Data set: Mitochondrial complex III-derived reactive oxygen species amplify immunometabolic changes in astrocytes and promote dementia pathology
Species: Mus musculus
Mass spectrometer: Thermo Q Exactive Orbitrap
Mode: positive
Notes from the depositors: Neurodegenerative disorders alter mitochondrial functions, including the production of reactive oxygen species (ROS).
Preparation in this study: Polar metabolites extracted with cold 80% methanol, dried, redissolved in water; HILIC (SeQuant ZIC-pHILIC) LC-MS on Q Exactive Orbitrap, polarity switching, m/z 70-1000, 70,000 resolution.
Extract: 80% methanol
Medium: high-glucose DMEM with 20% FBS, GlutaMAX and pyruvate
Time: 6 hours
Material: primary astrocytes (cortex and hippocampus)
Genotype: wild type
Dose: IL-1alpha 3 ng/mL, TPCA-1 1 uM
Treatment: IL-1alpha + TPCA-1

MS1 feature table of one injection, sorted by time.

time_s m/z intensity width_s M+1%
138 135.101 3.5e4 11 -
139 344.227 4.0e5 11 15
139 502.292 2.8e5 23 30
139 304.299 2.2e5 25 25
139 482.360 1.3e5 23 29
139 284.331 1.2e5 29 -
139 452.313 6.3e4 18 -
139 345.274 4.9e4 14 -
139 327.201 4.2e4 9 -
141 370.295 3.1e5 20 24
141 495.327 2.0e5 20 -
141 464.313 1.3e5 22 30
141 442.352 1.2e5 24 34
141 519.325 1.0e5 24 -
141 438.320 7.8e4 23 -
141 464.336 3.7e4 16 -
142 438.297 2.0e5 23 29
142 301.284 1.8e5 16 18
142 282.279 1.4e5 25 -
142 246.242 1.2e5 20 -
142 298.274 7.5e4 27 -
142 483.327 7.0e4 24 -
142 269.211 5.3e4 13 -
142 444.368 4.0e4 15 -
142 262.237 3.3e4 11 -
142 440.336 3.0e4 8 -
142 358.294 3.0e4 19 -
142 454.328 3.0e4 19 -
143 468.308 3.2e5 21 23
143 368.279 7.0e4 18 -
143 328.175 6.5e4 13 -
143 491.360 4.2e4 23 -
143 309.203 3.6e4 10 -
144 300.201 3.4e5 10 -
144 283.175 1.2e5 11 -
144 279.091 4.9e4 13 -
146 343.295 1.1e5 15 -
146 156.077 5.1e4 75 -
146 83.063 4.7e4 40 -
146 209.138 4.2e4 21 -
146 189.123 3.1e4 9 -
147 175.119 1.7e5 69 -
147 344.279 1.4e5 18 17
147 454.292 9.8e4 24 -
147 100.112 7.8e4 32 -
147 204.113 3.5e4 10 -
147 286.273 2.9e4 14 -
148 179.128 5.6e4 14 -
150 256.175 4.2e5 10 8
150 414.321 1.1e5 22 -
150 416.336 9.3e4 22 -
151 272.131 1.7e5 14 20
151 186.112 3.0e4 17 -
152 100.076 3.0e5 17 -
152 192.159 4.4e4 13 -
152 279.047 4.3e4 14 -
153 342.263 5.6e4 19 -
155 331.204 1.3e5 13 -
155 318.279 4.3e4 27 -
155 465.285 3.1e4 17 -
156 263.028 2.0e5 14 -
156 280.055 1.8e5 15 17
156 144.048 4.9e4 10 -
156 220.022 4.3e4 17 -
156 237.049 3.8e4 10 -
157 500.303 9.7e4 19 38
157 482.293 6.3e4 19 29
157 348.325 6.2e4 30 -
157 174.149 5.5e4 14 -
157 218.211 4.1e4 18 -
157 281.295 3.7e4 25 -
159 212.149 1.9e5 10 -
159 464.282 1.0e5 19 -
159 526.313 5.9e4 19 -
159 265.111 4.8e4 13 -
159 305.127 3.1e4 5 -
160 517.330 2.8e5 19 21
160 217.104 1.3e5 9 -
160 388.305 9.2e4 18 -
160 524.298 6.1e4 30 -
160 522.286 5.8e4 19 -
160 316.248 5.5e4 16 -
160 133.086 3.7e4 9 -
160 253.175 3.6e4 6 -
161 386.289 1.5e5 19 26
161 302.305 6.0e4 30 -
162 138.091 4.5e4 31 -
164 172.096 7.3e4 12 -
164 314.232 4.7e4 14 -
164 207.081 3.6e4 29 -
165 104.107 9.3e4 32 -
165 239.079 6.7e4 10 -
165 384.274 5.2e4 20 -
165 198.052 4.9e4 10 -
165 222.052 3.9e4 8 -
165 181.025 3.0e4 5 -
168 190.143 1.0e5 13 -
169 353.047 9.5e4 11 -
169 302.232 3.3e4 13 -
170 134.081 4.0e4 9 -
